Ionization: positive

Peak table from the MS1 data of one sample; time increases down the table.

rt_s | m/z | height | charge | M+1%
1028 | 956.633 | 1.5e2 | 1 | 34
1028 | 102.077 | 8.2e1 | - | -
1028 | 888.549 | 7.3e1 | - | -
1028 | 554.518 | 6.3e1 | - | -
1028 | 392.295 | 4.3e1 | - | -
1028 | 149.027 | 4.2e1 | - | -
1029 | 429.377 | 8.7e1 | - | -
1029 | 639.291 | 5.3e1 | 1 | 45
1029 | 111.119 | 7.6e1 | - | -
1029 | 726.513 | 7.3e1 | 1 | 48
1029 | 142.099 | 6.1e1 | - | -
1029 | 420.326 | 4.1e1 | - | -
1030 | 975.559 | 1.4e2 | 1 | 51
1030 | 597.492 | 1.1e2 | 1 | 50
1030 | 267.270 | 8.4e1 | - | -
1030 | 595.476 | 7.4e1 | - | -
1030 | 371.318 | 6.6e1 | - | -
1030 | 621.277 | 6.3e1 | - | -
1030 | 489.362 | 5.9e1 | - | -
1030 | 980.641 | 4.3e1 | - | -
1030 | 463.382 | 4.2e1 | - | -
1030 | 933.547 | 4.1e1 | - | -
1030 | 419.317 | 1.1e2 | 1 | 31
1030 | 709.486 | 4.6e1 | - | -
1030 | 415.357 | 4.5e1 | - | -
1031 | 427.397 | 8.5e1 | - | -
1031 | 1045.503 | 4.9e1 | 1 | 65
1031 | 182.192 | 4.1e1 | - | -
1032 | 149.023 | 4.5e1 | - | -
1033 | 188.959 | 4.5e1 | - | -
1034 | 597.500 | 5.7e1 | - | -
1034 | 609.308 | 4.9e1 | - | -
1036 | 108.908 | 9.5e1 | - | -
1036 | 606.291 | 1.2e2 | - | -
1037 | 182.190 | 3.9e1 | - | -
1037 | 327.256 | 7.9e1 | - | -
1037 | 888.541 | 7.0e1 | - | -
1037 | 615.493 | 5.7e1 | - | -
1037 | 571.434 | 4.3e1 | - | -
1038 | 102.075 | 5.5e1 | - | -
1039 | 419.319 | 4.0e1 | - | -
1042 | 904.704 | 8.0e1 | - | -
1042 | 747.531 | 5.4e1 | - | -
1043 | 763.526 | 1.6e2 | - | -
1043 | 948.725 | 5.5e1 | 1 | 75
1043 | 959.585 | 5.4e1 | - | -
1043 | 848.511 | 6.3e1 | - | -
1043 | 929.573 | 5.3e1 | - | -
1044 | 860.679 | 1.2e2 | 1 | 47
1044 | 615.481 | 4.7e1 | - | -
1045 | 816.651 | 1.1e2 | 1 | 47
1046 | 771.513 | 1.8e2 | 1 | 52
1046 | 309.243 | 1.2e2 | - | -
1046 | 700.470 | 7.6e1 | - | -
1046 | 570.463 | 6.7e1 | - | -
1046 | 722.442 | 5.2e1 | 1 | 51
1046 | 787.486 | 1.6e2 | 1 | 49
1046 | 772.620 | 1.4e2 | 1 | 33
1046 | 855.428 | 1.3e2 | 1 | 40
1046 | 740.505 | 1.1e2 | 1 | 55
1046 | 660.435 | 6.1e1 | - | -
1046 | 501.362 | 4.9e1 | - | -
1046 | 543.410 | 4.5e1 | - | -
1046 | 742.490 | 4.5e1 | - | -
1046 | 461.329 | 4.5e1 | - | -
1046 | 699.455 | 4.4e1 | - | -
1046 | 732.481 | 3.9e1 | - | -
1047 | 773.637 | 5.2e1 | 1 | 29
1047 | 701.462 | 5.0e1 | - | -
1047 | 658.429 | 4.9e1 | - | -
1047 | 503.381 | 4.8e1 | - | -
1047 | 729.590 | 4.7e1 | - | -
1048 | 337.273 | 5.7e1 | - | -
1049 | 684.574 | 1.0e2 | 1 | 33
1049 | 813.504 | 1.9e2 | 1 | 51
1049 | 569.427 | 1.4e2 | 1 | 51
1049 | 820.606 | 1.3e2 | 1 | 51
1049 | 529.398 | 1.3e2 | 1 | 34
1049 | 818.587 | 1.0e2 | 1 | 57
1049 | 838.570 | 4.5e1 | - | -
1049 | 836.586 | 4.4e1 | - | -
1050 | 595.480 | 2.0e2 | - | -
1050 | 529.393 | 1.3e2 | 1 | 32
1050 | 489.361 | 1.1e2 | - | -
1050 | 757.528 | 6.2e1 | - | -
1050 | 633.407 | 5.0e1 | - | -
1050 | 640.539 | 9.4e1 | - | -
1050 | 673.443 | 4.8e1 | - | -
1051 | 726.488 | 1.4e2 | - | -
1051 | 731.462 | 5.1e1 | - | -
1051 | 702.449 | 4.3e1 | - | -
1051 | 686.460 | 9.5e1 | 1 | 49
1051 | 748.449 | 8.5e1 | - | -
1052 | 552.485 | 7.0e1 | 1 | 36
1053 | 190.961 | 4.3e1 | - | -
1053 | 888.531 | 4.2e1 | - | -
1054 | 848.513 | 5.1e1 | - | -
1055 | 182.193 | 9.6e1 | - | -
1055 | 429.374 | 3.9e1 | - | -
1056 | 677.373 | 1.2e2 | - | -
1056 | 144.984 | 9.8e1 | - | -
1056 | 103.958 | 8.9e1 | - | -
1056 | 105.956 | 6.1e1 | - | -
1056 | 146.981 | 5.8e1 | - | -
1056 | 342.264 | 6.9e1 | - | -
1056 | 678.385 | 6.2e1 | - | -
1056 | 146.983 | 4.2e1 | - | -
1057 | 676.372 | 4.2e1 | - | -
1058 | 614.499 | 6.4e1 | 1 | 47
1059 | 102.091 | 9.3e1 | 1 | 9
1060 | 342.269 | 6.1e1 | 1 | 32
1063 | 234.967 | 4.1e1 | - | -
1067 | 685.218 | 4.2e1 | - | -
1069 | 185.991 | 2.0e2 | - | -
1069 | 304.894 | 1.3e2 | - | -
1069 | 881.446 | 1.1e2 | - | -
1069 | 796.544 | 1.1e2 | - | -
1069 | 768.404 | 9.7e1 | - | -
1069 | 775.537 | 8.0e1 | - | -
1069 | 848.530 | 6.6e1 | - | -
1069 | 1033.524 | 5.3e1 | - | -
1069 | 836.499 | 1.7e2 | - | -
1069 | 111.524 | 1.4e2 | - | -
1069 | 897.444 | 1.4e2 | - | -
1069 | 335.153 | 1.4e2 | - | -
1069 | 597.492 | 1.2e2 | - | -
1069 | 112.521 | 8.5e1 | - | -
1069 | 853.478 | 6.9e1 | - | -
1069 | 485.248 | 4.4e1 | - | -
1070 | 267.898 | 1.6e2 | - | -
1070 | 135.974 | 1.3e2 | - | -
1070 | 273.897 | 1.2e2 | - | -
1070 | 283.861 | 8.9e1 | - | -
1070 | 102.509 | 8.0e1 | - | -
1070 | 102.966 | 7.5e1 | - | -
1070 | 839.507 | 7.1e1 | - | -
1070 | 103.962 | 1.9e2 | - | -
1070 | 116.962 | 1.7e2 | - | -
1070 | 313.904 | 1.3e2 | - | -
1070 | 248.866 | 1.1e2 | - | -
1070 | 146.985 | 8.8e1 | - | -
1070 | 571.482 | 8.1e1 | - | -
1071 | 223.992 | 1.5e2 | - | -
1071 | 153.964 | 1.0e2 | - | -
1071 | 178.995 | 1.8e2 | - | -
1071 | 147.946 | 1.3e2 | - | -
1071 | 155.972 | 1.1e2 | - | -
1071 | 496.251 | 9.3e1 | 2 | 77
1071 | 195.995 | 9.1e1 | - | -
1071 | 261.877 | 6.1e1 | - | -
1071 | 239.905 | 3.9e1 | - | -
1072 | 178.993 | 1.9e2 | - | -
1072 | 149.993 | 1.2e2 | - | -
1072 | 126.972 | 1.0e2 | - | -
1072 | 496.746 | 6.6e1 | - | -
1072 | 108.964 | 1.9e2 | - | -
1073 | 176.957 | 1.6e2 | - | -
1073 | 279.864 | 6.9e1 | - | -
1073 | 142.996 | 6.3e1 | - | -
1073 | 158.007 | 5.1e1 | - | -
1074 | 201.978 | 7.0e1 | - | -
1074 | 272.896 | 5.5e1 | - | -
1075 | 277.863 | 5.4e1 | - | -
1075 | 254.889 | 4.6e1 | - | -
1075 | 291.883 | 4.9e1 | - | -
1076 | 110.020 | 1.1e2 | - | -
1076 | 225.889 | 4.7e1 | - | -
1076 | 259.871 | 1.1e2 | - | -
1076 | 122.968 | 5.8e1 | - | -
1077 | 365.796 | 4.0e1 | - | -
1077 | 265.883 | 4.0e1 | - | -
1078 | 111.971 | 1.6e2 | - | -
1078 | 248.865 | 9.9e1 | - | -
1078 | 253.860 | 7.0e1 | - | -
1078 | 131.977 | 5.5e1 | - | -
1078 | 294.870 | 5.0e1 | - | -
1078 | 225.892 | 4.1e1 | - | -
1079 | 142.964 | 1.7e2 | - | -
1079 | 139.966 | 1.4e2 | - | -
1079 | 112.960 | 1.2e2 | - | -
1079 | 363.792 | 1.1e2 | - | -
1079 | 304.889 | 7.9e1 | - | -
1079 | 306.889 | 5.1e1 | - | -
1079 | 300.888 | 1.0e2 | - | -
1080 | 159.970 | 1.4e2 | - | -
1080 | 244.873 | 7.7e1 | - | -
1080 | 289.891 | 9.3e1 | - | -
1080 | 404.778 | 4.9e1 | - | -
1080 | 483.715 | 4.4e1 | - | -
1080 | 478.690 | 4.0e1 | - | -
1081 | 263.868 | 9.6e1 | - | -
1081 | 403.761 | 6.7e1 | - | -
1081 | 285.894 | 6.6e1 | - | -
1081 | 480.694 | 6.3e1 | - | -
1081 | 318.795 | 4.9e1 | - | -
1081 | 114.281 | 4.1e1 | - | -
1082 | 298.866 | 9.5e1 | - | -
1082 | 255.857 | 8.1e1 | - | -
1082 | 277.862 | 5.2e1 | - | -
1082 | 400.753 | 4.7e1 | - | -
1082 | 712.547 | 4.2e1 | - | -
1083 | 156.977 | 7.8e1 | - | -
1083 | 485.729 | 4.8e1 | - | -
1083 | 300.876 | 1.2e2 | - | -
1083 | 439.770 | 4.6e1 | - | -
1084 | 257.856 | 1.5e2 | - | -
1084 | 261.863 | 1.2e2 | - | -
1084 | 301.864 | 5.8e1 | - | -
1084 | 478.684 | 5.3e1 | - | -
1084 | 145.931 | 4.2e1 | - | -
1084 | 130.969 | 1.9e2 | - | -
1084 | 147.937 | 8.1e1 | - | -
1084 | 247.865 | 6.6e1 | - | -
1084 | 663.574 | 4.1e1 | - | -
1085 | 301.857 | 6.1e1 | - | -
1085 | 441.769 | 5.0e1 | - | -
1085 | 517.683 | 4.3e1 | - | -
1085 | 260.883 | 4.2e1 | - | -
1085 | 548.660 | 4.0e1 | - | -
1085 | 491.755 | 4.0e1 | - | -
1085 | 403.754 | 7.6e1 | - | -
1085 | 488.753 | 3.9e1 | - | -
1086 | 256.856 | 1.4e2 | - | -
1086 | 303.875 | 7.2e1 | - | -
1086 | 289.884 | 7.1e1 | - | -
1086 | 474.693 | 5.0e1 | - | -
1086 | 604.620 | 4.4e1 | - | -
1086 | 302.865 | 9.0e1 | - | -
1086 | 384.845 | 8.0e1 | - | -
1086 | 442.757 | 4.4e1 | - | -
1086 | 440.764 | 4.3e1 | - | -
1086 | 377.842 | 4.0e1 | - | -
1087 | 294.881 | 5.1e1 | - | -
1087 | 383.840 | 8.3e1 | - | -
1087 | 156.973 | 6.9e1 | - | -
1087 | 547.655 | 4.4e1 | - | -
1088 | 253.857 | 1.2e2 | - | -
1088 | 443.762 | 5.1e1 | - | -
1088 | 256.860 | 1.3e2 | - | -
1088 | 401.754 | 8.2e1 | - | -
1088 | 442.769 | 4.9e1 | - | -
1088 | 343.812 | 4.5e1 | - | -
1088 | 126.970 | 4.3e1 | - | -
1089 | 298.868 | 1.0e2 | - | -
1089 | 439.764 | 4.6e1 | - | -
1089 | 402.753 | 7.5e1 | - | -
1089 | 404.750 | 5.8e1 | - | -
1089 | 297.878 | 5.4e1 | - | -
1090 | 488.740 | 6.0e1 | - | -
1090 | 145.928 | 4.2e1 | - | -
1090 | 383.846 | 9.5e1 | - | -
1090 | 263.868 | 8.0e1 | - | -
1090 | 405.760 | 7.2e1 | - | -
1090 | 339.818 | 6.2e1 | - | -
1091 | 490.747 | 4.7e1 | - | -
1092 | 377.842 | 4.9e1 | - | -
1092 | 381.841 | 7.5e1 | - | -
1092 | 487.753 | 6.0e1 | - | -
1092 | 343.820 | 4.8e1 | - | -
1093 | 491.759 | 5.7e1 | - | -
1094 | 388.844 | 5.8e1 | - | -
1094 | 145.931 | 5.1e1 | - | -
1095 | 489.753 | 7.2e1 | - | -
1095 | 444.767 | 4.5e1 | - | -
1096 | 381.845 | 7.8e1 | - | -
1096 | 263.868 | 5.7e1 | - | -
1096 | 487.760 | 5.4e1 | - | -
1096 | 289.888 | 4.9e1 | - | -
1096 | 301.855 | 4.4e1 | - | -
1097 | 384.847 | 1.0e2 | - | -
1097 | 261.859 | 6.5e1 | - | -
1097 | 202.127 | 4.4e1 | - | -
1097 | 342.817 | 4.4e1 | - | -
1097 | 347.900 | 4.1e1 | - | -
1097 | 117.962 | 9.0e1 | - | -
1097 | 296.880 | 4.1e1 | - | -
1098 | 259.857 | 1.3e2 | - | -
1098 | 300.876 | 8.2e1 | - | -
1098 | 385.843 | 8.9e1 | - | -
1098 | 256.858 | 8.3e1 | - | -
1098 | 377.846 | 5.6e1 | - | -
1098 | 403.754 | 5.5e1 | - | -
1098 | 343.815 | 5.0e1 | - | -
1099 | 491.753 | 5.4e1 | - | -
1099 | 379.845 | 6.7e1 | - | -
1099 | 298.872 | 6.1e1 | - | -
1099 | 297.874 | 4.7e1 | - | -
1099 | 409.760 | 4.1e1 | - | -
1099 | 299.877 | 3.9e1 | - | -
1101 | 399.754 | 4.6e1 | - | -
1101 | 383.847 | 9.9e1 | - | -
1101 | 485.746 | 5.4e1 | - | -
1101 | 401.754 | 5.2e1 | - | -
1102 | 488.739 | 5.0e1 | - | -
1102 | 384.842 | 1.0e2 | - | -
1102 | 381.841 | 7.6e1 | - | -
1102 | 378.846 | 6.5e1 | - | -
1102 | 344.815 | 4.0e1 | - | -
1103 | 345.819 | 5.1e1 | - | -
1103 | 405.757 | 4.5e1 | - | -
1103 | 408.791 | 4.3e1 | - | -
1103 | 382.843 | 1.3e2 | - | -
1104 | 489.752 | 7.2e1 | - | -
1104 | 125.967 | 5.1e1 | - | -
1104 | 281.053 | 4.2e1 | - | -
1104 | 294.874 | 3.9e1 | - | -
1104 | 202.130 | 3.9e1 | - | -
1104 | 130.969 | 9.6e1 | - | -
1104 | 256.857 | 6.4e1 | - | -
1104 | 112.960 | 5.3e1 | - | -
1105 | 386.843 | 9.6e1 | - | -
1105 | 490.749 | 5.5e1 | - | -
1105 | 340.817 | 4.5e1 | - | -
1105 | 402.758 | 4.7e1 | - | -
1106 | 147.941 | 8.0e1 | - | -
1106 | 255.859 | 6.0e1 | - | -
1106 | 343.820 | 5.7e1 | - | -
1106 | 138.978 | 5.3e1 | - | -
1107 | 146.067 | 5.1e1 | - | -
1107 | 182.976 | 1.8e2 | - | -
1107 | 263.866 | 4.9e1 | - | -
1108 | 386.848 | 8.4e1 | - | -
1108 | 487.759 | 5.7e1 | - | -
1108 | 339.820 | 6.0e1 | - | -
1108 | 403.755 | 4.6e1 | - | -
1108 | 281.053 | 4.2e1 | - | -
1109 | 380.844 | 1.1e2 | - | -
1109 | 383.844 | 1.1e2 | - | -
1109 | 185.989 | 4.0e1 | - | -
1109 | 149.939 | 5.5e1 | - | -
1109 | 488.750 | 5.0e1 | - | -
1109 | 388.856 | 4.6e1 | - | -
1109 | 401.747 | 4.4e1 | - | -
1110 | 302.865 | 4.5e1 | - | -
1111 | 399.754 | 3.9e1 | - | -
1111 | 344.817 | 4.2e1 | - | -
1112 | 388.847 | 5.4e1 | - | -
1112 | 138.976 | 4.6e1 | - | -
1112 | 297.082 | 5.4e1 | - | -
1112 | 486.744 | 5.1e1 | - | -
1112 | 161.974 | 3.9e1 | - | -
1112 | 144.964 | 3.9e1 | - | -
1113 | 345.813 | 4.0e1 | - | -
1113 | 186.959 | 1.5e2 | - | -
1114 | 257.859 | 4.6e1 | - | -
1115 | 488.754 | 5.1e1 | - | -
1115 | 149.935 | 5.0e1 | - | -
1115 | 403.749 | 4.1e1 | - | -
1116 | 246.863 | 6.4e1 | - | -
1116 | 253.856 | 4.5e1 | - | -
1116 | 378.838 | 4.6e1 | - | -
1117 | 384.841 | 8.5e1 | - | -
1117 | 381.846 | 6.4e1 | - | -
1118 | 287.890 | 4.7e1 | - | -
1119 | 182.976 | 1.5e2 | - | -
1119 | 341.819 | 6.5e1 | - | -
1119 | 386.848 | 7.3e1 | - | -
1120 | 259.860 | 6.6e1 | - | -
1121 | 202.130 | 4.3e1 | - | -
1121 | 142.993 | 6.5e1 | - | -
1121 | 161.973 | 4.8e1 | - | -
1123 | 491.745 | 5.5e1 | - | -
1124 | 487.753 | 5.3e1 | - | -
1124 | 378.843 | 4.3e1 | - | -
1125 | 281.054 | 5.1e1 | - | -
1126 | 246.863 | 5.4e1 | - | -
1127 | 386.843 | 6.3e1 | - | -
1127 | 146.956 | 3.9e1 | - | -
1128 | 147.945 | 8.3e1 | - | -
1128 | 383.844 | 7.2e1 | - | -
1128 | 381.842 | 5.4e1 | - | -
1129 | 223.068 | 4.2e1 | - | -
1129 | 258.882 | 4.7e1 | - | -
1131 | 384.843 | 7.6e1 | - | -
1131 | 149.941 | 4.4e1 | - | -
1131 | 146.066 | 4.2e1 | - | -
1132 | 345.818 | 4.6e1 | - | -
1132 | 342.816 | 4.6e1 | - | -
1132 | 489.748 | 4.3e1 | - | -
1132 | 117.962 | 4.1e1 | - | -
1133 | 246.865 | 4.4e1 | - | -
1133 | 491.755 | 4.2e1 | - | -
1133 | 147.936 | 4.5e1 | - | -
1133 | 344.819 | 4.2e1 | - | -
1133 | 144.967 | 3.9e1 | - | -
1134 | 342.823 | 5.5e1 | - | -
1134 | 118.948 | 4.0e1 | - | -
1135 | 343.817 | 5.6e1 | - | -
1136 | 202.127 | 4.6e1 | - | -
1137 | 147.945 | 6.9e1 | - | -
1137 | 388.844 | 4.2e1 | - | -
1137 | 339.815 | 5.2e1 | - | -
1138 | 345.822 | 4.7e1 | - | -
1139 | 182.969 | 1.4e2 | - | -
1139 | 142.992 | 7.0e1 | - | -
1140 | 342.819 | 5.4e1 | - | -
1141 | 142.965 | 6.2e1 | - | -
1142 | 379.847 | 4.4e1 | - | -
1143 | 345.817 | 4.2e1 | - | -
1143 | 386.848 | 4.8e1 | - | -
